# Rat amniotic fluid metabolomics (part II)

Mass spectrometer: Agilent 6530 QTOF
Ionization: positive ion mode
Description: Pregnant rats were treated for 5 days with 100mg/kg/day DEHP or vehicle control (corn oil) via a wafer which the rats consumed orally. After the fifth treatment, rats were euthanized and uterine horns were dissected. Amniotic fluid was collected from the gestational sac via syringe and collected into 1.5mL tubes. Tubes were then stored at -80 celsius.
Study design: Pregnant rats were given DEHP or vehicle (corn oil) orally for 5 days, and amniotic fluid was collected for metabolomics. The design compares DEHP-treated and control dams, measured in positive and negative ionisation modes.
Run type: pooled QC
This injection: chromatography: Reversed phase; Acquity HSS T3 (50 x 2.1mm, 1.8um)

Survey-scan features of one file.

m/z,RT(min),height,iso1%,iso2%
180.066,4.78,4.8e4,12,2
364.174,4.78,4.1e4,56,-
149.023,4.81,6.0e4,9,-
379.220,4.95,4.9e4,39,-
358.209,4.96,4.5e4,40,-
84.960,5.07,4.1e4,-,-
125.986,5.11,1.3e5,-,-
244.674,5.24,1.9e5,26,-
121.051,5.30,1.1e6,7,-
139.062,5.30,1.1e6,7,1
414.741,5.57,6.3e4,44,-
448.734,5.71,4.6e4,44,-
195.089,5.87,3.9e5,9,1
500.267,6.06,3.8e4,83,-
378.209,6.09,4.1e4,45,-
415.197,6.26,3.6e4,46,-
510.305,6.38,5.0e5,26,5
255.657,6.39,4.5e4,27,-
421.257,6.39,3.5e4,25,4
299.173,6.44,6.6e4,35,-
254.060,6.50,7.6e4,11,5
276.042,6.51,9.8e4,13,6
334.691,6.57,5.0e5,35,-
379.204,6.61,4.9e4,45,-
197.116,6.62,8.0e4,11,1
245.187,6.63,1.7e5,13,1
371.681,6.64,1.4e5,43,-
290.140,6.80,1.1e5,18,3
349.184,7.03,4.1e4,16,3
352.865,7.04,1.0e5,55,-
584.809,7.32,3.4e4,64,-
501.251,7.40,6.7e4,81,-
359.527,7.60,3.8e4,63,-
279.171,7.94,6.5e4,17,3
393.211,7.95,5.1e4,18,4
354.195,8.17,1.9e5,64,-
530.788,8.17,1.2e5,63,-
348.192,8.17,3.6e4,69,-
541.779,8.18,4.2e4,60,-
202.018,8.28,5.6e4,-,-
